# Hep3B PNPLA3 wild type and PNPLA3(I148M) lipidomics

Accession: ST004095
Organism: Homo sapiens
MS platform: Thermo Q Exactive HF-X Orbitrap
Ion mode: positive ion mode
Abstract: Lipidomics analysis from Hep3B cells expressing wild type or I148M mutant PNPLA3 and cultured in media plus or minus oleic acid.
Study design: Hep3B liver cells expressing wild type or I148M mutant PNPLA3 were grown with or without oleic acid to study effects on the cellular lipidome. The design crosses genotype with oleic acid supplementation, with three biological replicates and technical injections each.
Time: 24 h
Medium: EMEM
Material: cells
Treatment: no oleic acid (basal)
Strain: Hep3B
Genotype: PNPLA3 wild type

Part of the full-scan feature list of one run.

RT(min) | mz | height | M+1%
10.41 | 683.6090 | 1.9e6 | 61
10.41 | 716.5657 | 9.5e5 | -
10.41 | 928.5921 | 9.0e5 | 54
10.41 | 794.5049 | 7.9e5 | -
10.41 | 527.4341 | 7.4e5 | -
10.41 | 1050.6945 | 6.5e5 | 67
10.41 | 526.4825 | 6.0e5 | -
10.42 | 702.5068 | 4.6e6 | -
10.42 | 729.6610 | 3.7e6 | 50
10.42 | 1555.0931 | 9.6e5 | 82
10.42 | 657.5925 | 9.1e5 | -
10.42 | 709.6912 | 5.5e5 | -
10.44 | 687.6309 | 5.4e6 | -
10.44 | 816.5498 | 2.0e6 | 55
10.44 | 863.6290 | 1.6e6 | 43
10.44 | 734.5327 | 9.7e5 | -
10.44 | 835.5889 | 9.3e5 | -
10.44 | 599.5031 | 8.6e5 | -
10.44 | 699.6039 | 8.5e5 | -
10.44 | 573.4880 | 8.3e5 | 46
10.44 | 909.5441 | 7.0e5 | -
10.44 | 813.4974 | 6.7e5 | -
10.44 | 1532.0927 | 6.2e5 | -
10.44 | 772.5475 | 5.8e5 | -
10.45 | 797.5301 | 4.1e6 | 65
10.45 | 755.5548 | 1.9e6 | -
10.45 | 496.4205 | 8.4e5 | -
10.45 | 683.6567 | 7.1e5 | -
10.45 | 746.6609 | 6.3e5 | -
10.45 | 743.6771 | 6.0e5 | -
10.45 | 604.5374 | 5.9e5 | -
10.45 | 311.2578 | 5.9e5 | -
10.45 | 663.6397 | 5.3e5 | -
10.47 | 750.5648 | 6.2e6 | 52
10.47 | 690.5414 | 8.9e5 | -
10.47 | 729.5236 | 7.5e5 | -
10.47 | 868.6061 | 7.2e5 | 58
10.47 | 734.5673 | 7.1e5 | -
10.47 | 800.5914 | 6.5e5 | -
10.48 | 666.6587 | 5.0e6 | -
10.48 | 805.5547 | 1.9e6 | -
10.48 | 791.5404 | 1.3e6 | -
10.48 | 797.5786 | 1.2e6 | -
10.48 | 723.6024 | 1.1e6 | -
10.48 | 1557.1056 | 6.8e5 | -
10.50 | 644.4939 | 1.2e6 | 41
10.50 | 512.4154 | 1.1e6 | -
10.50 | 722.5704 | 7.7e5 | -
10.50 | 774.5031 | 6.8e5 | -
10.51 | 808.5102 | 1.3e6 | -
10.51 | 600.4679 | 1.1e6 | -
10.51 | 666.6027 | 7.3e5 | -
10.53 | 748.5111 | 4.9e6 | 39
10.53 | 214.4067 | 1.5e6 | -
10.53 | 611.5030 | 1.5e6 | 39
10.53 | 740.5586 | 9.3e5 | -
10.53 | 615.4865 | 8.9e5 | -
10.53 | 1500.0946 | 7.1e5 | -
10.53 | 753.5635 | 6.2e5 | -
10.53 | 716.5530 | 5.8e5 | -
10.54 | 873.5495 | 3.0e6 | 54
10.54 | 916.5901 | 2.4e6 | 52
10.54 | 742.5307 | 2.2e6 | 43
10.54 | 639.5333 | 1.8e6 | 54
10.54 | 391.7774 | 1.0e6 | -
10.56 | 703.6890 | 1.8e6 | -
10.56 | 1455.0909 | 1.4e6 | 100
10.56 | 1478.1149 | 1.2e6 | -
10.56 | 1524.1016 | 5.9e5 | -
10.57 | 1576.1116 | 8.3e5 | -
10.57 | 537.4860 | 6.1e5 | -
10.58 | 703.5176 | 4.4e6 | -
10.58 | 1428.1235 | 2.6e6 | 90
10.58 | 1483.1199 | 1.6e6 | 89
10.58 | 1077.3413 | 8.0e5 | -
10.58 | 1501.1032 | 7.7e5 | -
10.58 | 741.5599 | 7.2e5 | -
10.60 | 703.4604 | 1.8e6 | -
10.60 | 1459.1225 | 1.8e6 | 116
10.60 | 703.2189 | 1.4e6 | 114
10.60 | 1468.1027 | 9.5e5 | 99
10.60 | 793.5430 | 7.8e5 | -
10.60 | 571.4612 | 7.0e5 | -
10.62 | 1445.1266 | 2.6e6 | 86
10.62 | 214.4031 | 2.6e6 | -
10.62 | 1433.1062 | 1.6e6 | 77
10.63 | 742.5618 | 4.9e6 | 37
10.63 | 569.5414 | 2.5e6 | -
10.63 | 703.2370 | 1.8e6 | 41
10.63 | 1531.1183 | 1.5e6 | 93
10.64 | 536.5039 | 7.0e6 | 32
10.64 | 709.0623 | 5.6e6 | -
10.64 | 776.5816 | 3.7e6 | 48
10.64 | 563.5041 | 3.4e6 | 45
10.64 | 685.5654 | 3.3e6 | 50
10.64 | 376.3954 | 2.8e6 | -
10.64 | 699.1405 | 2.4e6 | -
10.64 | 710.0770 | 2.3e6 | -
10.64 | 716.5558 | 7.7e5 | -
10.66 | 667.6140 | 4.8e6 | 58
